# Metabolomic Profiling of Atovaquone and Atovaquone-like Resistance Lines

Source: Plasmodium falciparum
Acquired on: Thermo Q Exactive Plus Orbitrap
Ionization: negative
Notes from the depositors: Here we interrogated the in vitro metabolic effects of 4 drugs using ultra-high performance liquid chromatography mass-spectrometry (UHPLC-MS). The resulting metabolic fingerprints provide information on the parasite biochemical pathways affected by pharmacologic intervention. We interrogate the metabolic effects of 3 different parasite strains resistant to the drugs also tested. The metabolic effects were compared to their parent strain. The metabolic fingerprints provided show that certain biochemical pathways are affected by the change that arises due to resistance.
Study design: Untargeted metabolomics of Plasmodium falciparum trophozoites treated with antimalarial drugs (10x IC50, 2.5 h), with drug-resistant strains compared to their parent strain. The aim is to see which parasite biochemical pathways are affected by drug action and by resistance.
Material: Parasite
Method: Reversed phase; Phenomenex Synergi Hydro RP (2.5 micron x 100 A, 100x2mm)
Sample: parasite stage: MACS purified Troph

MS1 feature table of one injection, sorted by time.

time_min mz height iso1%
17.84 295.203 1.2e5 -
17.85 471.344 4.1e5 24
17.85 529.422 2.1e5 33
17.86 272.187 6.1e5 16
17.86 316.213 5.6e5 18
17.86 274.166 4.3e5 -
17.86 565.459 3.1e5 32
17.86 297.182 2.3e5 17
17.86 388.271 2.2e5 24
17.86 264.137 2.1e5 15
17.86 275.187 1.9e5 -
17.86 454.329 1.0e5 -
17.87 355.260 1.1e5 22
17.87 316.169 1.1e5 -
17.88 279.208 1.4e5 20
17.88 452.314 1.3e5 23
17.89 453.443 1.2e5 30
17.89 533.393 1.6e5 -
17.90 284.151 1.9e5 -
17.91 434.303 4.7e5 23
17.91 469.292 4.2e5 29
17.91 439.318 3.5e5 25
17.91 595.444 1.7e5 33
17.93 386.255 5.1e5 -
17.93 385.271 2.5e5 29
17.93 284.104 1.6e5 15
17.93 539.334 1.4e5 31
17.93 436.220 1.0e5 -
17.94 525.354 5.0e5 32
17.94 470.324 3.5e5 -
17.94 436.319 2.3e5 24
17.94 480.344 1.8e5 29
17.94 322.133 1.6e5 -
17.94 439.282 1.5e5 27
17.94 290.158 1.4e5 -
17.94 718.397 1.0e5 37
17.94 973.548 9.7e4 60
17.94 336.161 9.2e4 -
17.95 457.328 4.9e5 25
17.95 298.943 3.1e5 -
17.95 324.122 3.0e5 11
17.95 524.371 2.9e5 29
17.95 253.192 2.1e5 14
17.95 468.316 1.8e5 -
17.95 413.266 1.7e5 -
17.95 262.121 1.7e5 17
17.95 497.323 1.5e5 25
17.95 524.286 1.4e5 31
17.95 468.344 1.3e5 -
17.95 527.370 1.3e5 -
17.95 261.171 1.2e5 -
17.95 311.123 1.1e5 -
17.95 541.350 9.9e4 27
17.95 292.154 9.3e4 -
17.96 272.150 3.3e5 16
17.96 300.182 3.1e5 15
17.96 387.259 1.1e5 -
17.97 540.365 2.1e5 27
17.98 538.349 1.5e5 33
17.98 507.269 9.3e4 -
17.99 471.308 6.8e5 27
17.99 485.323 5.7e5 26
17.99 523.339 3.2e5 -
17.99 485.340 2.2e5 26
17.99 511.339 1.4e5 -
17.99 521.323 1.2e5 26
17.99 483.308 9.4e4 31
18.00 294.171 3.0e5 16
18.00 328.177 1.8e5 24
18.00 260.150 1.6e5 17
18.00 482.360 1.2e5 25
18.01 452.266 3.6e5 -
18.02 529.348 1.0e5 -
18.03 524.343 9.8e4 -
18.04 345.281 2.4e5 -
18.04 533.394 1.9e5 31
18.04 256.228 1.3e5 -
18.04 493.329 1.2e5 -
18.04 317.208 1.0e5 -
18.05 343.261 3.2e5 19
18.05 366.263 3.0e5 20
18.05 495.344 1.5e5 28
18.05 303.193 1.4e5 -
18.05 330.177 1.1e5 -
18.05 294.132 9.6e4 -
18.07 499.449 1.4e5 29
18.07 512.371 1.3e5 34
18.08 390.285 1.1e5 -
18.10 354.265 1.7e5 18
18.11 522.355 2.6e5 27
18.11 497.360 1.8e5 28
18.11 495.417 1.6e5 29
18.11 566.454 1.4e5 32
18.11 484.339 1.1e5 -
18.12 346.186 5.9e5 15
18.12 455.350 4.4e5 25
18.12 483.345 2.9e5 21
18.12 489.295 2.8e5 27
18.12 345.189 2.7e5 13
18.12 310.239 1.2e5 -
18.12 344.979 1.2e5 -
18.12 506.360 1.2e5 28
18.12 400.271 1.1e5 -
18.12 369.276 1.0e5 -
18.12 481.310 9.3e4 30
18.13 284.224 6.3e5 17
18.13 481.329 4.0e5 24
18.13 322.164 3.1e5 16
18.13 286.239 2.8e5 17
18.13 418.264 2.2e5 20
18.13 267.172 1.2e5 -
18.13 399.287 1.2e5 -
18.14 295.203 2.1e5 15
18.14 328.286 1.4e5 23
18.14 432.279 1.3e5 -
18.14 340.286 1.0e5 29
18.14 454.282 9.9e4 -
18.15 251.132 3.1e5 10
18.15 468.309 2.4e5 26
18.15 482.324 1.3e5 23
18.15 453.334 1.1e5 -
18.16 351.266 3.7e5 23
18.16 352.250 9.6e4 -
18.17 438.287 1.2e5 29
18.18 301.177 4.4e5 13
18.19 292.153 2.2e5 16
18.19 282.948 1.2e5 -
18.20 421.308 2.4e5 -
18.20 520.376 9.4e4 31
18.21 298.167 1.6e5 15
18.22 536.371 2.7e5 30
18.22 335.169 2.2e5 16
18.22 333.219 1.5e5 20
18.22 337.286 1.4e5 22
18.22 334.173 1.1e5 -
18.22 478.279 9.7e4 -
18.23 509.324 2.1e5 29
18.23 440.302 1.5e5 23
18.24 267.208 2.2e5 15
18.24 456.297 2.1e5 26
18.24 439.318 2.1e5 -
18.24 724.414 1.0e5 39
18.25 566.334 1.3e5 30
18.26 399.203 2.2e5 23
18.26 528.355 1.6e5 30
18.27 454.329 2.6e5 24
18.27 473.324 1.5e5 27
18.28 525.355 4.9e5 29
18.28 286.166 4.7e5 14
18.28 386.328 1.1e5 27
18.28 334.179 9.7e4 -
18.29 542.381 2.6e5 29
18.29 597.413 2.1e5 34
18.29 330.193 1.2e5 -
18.30 349.196 1.4e5 -
18.31 526.386 2.6e5 28
18.31 356.281 9.3e4 -
18.32 428.313 2.2e5 26
18.32 404.227 1.8e5 15
18.32 335.211 1.1e5 -
18.32 307.155 1.1e5 -
18.32 352.213 1.0e5 20
18.33 301.213 1.3e5 -
18.33 250.181 1.3e5 -
18.33 354.193 9.5e4 -
18.35 298.275 3.3e5 19
18.35 294.244 1.6e5 18
18.37 285.182 1.7e5 14
18.38 343.261 7.4e5 20
18.38 356.208 3.9e5 20
18.40 937.242 1.7e5 59
18.40 510.392 1.5e5 32
18.40 540.366 1.5e5 28
18.40 342.193 9.2e4 -
18.41 313.214 4.0e5 17
18.41 284.151 2.3e5 14
18.43 538.386 1.7e5 33
18.44 252.197 4.1e5 16
18.44 509.360 4.0e5 28
18.44 267.208 2.5e5 15
18.44 453.370 2.5e5 27
18.44 269.140 1.9e5 16
18.44 347.211 9.5e4 -
18.45 266.176 4.0e5 16
18.45 479.350 2.1e5 27
18.45 393.349 1.5e5 26
18.45 468.117 1.2e5 -
18.48 299.198 1.4e5 -
18.49 312.182 3.7e5 17
18.49 359.292 3.1e5 -
18.50 284.187 5.5e5 18
18.50 329.245 5.3e5 19
18.50 339.302 5.1e5 -
18.50 566.454 3.5e5 36
18.50 395.292 2.7e5 26
18.50 291.172 1.2e5 -
18.50 255.172 1.1e5 -
18.50 427.354 9.9e4 27
18.51 522.355 3.5e5 32
18.51 523.339 2.8e5 -
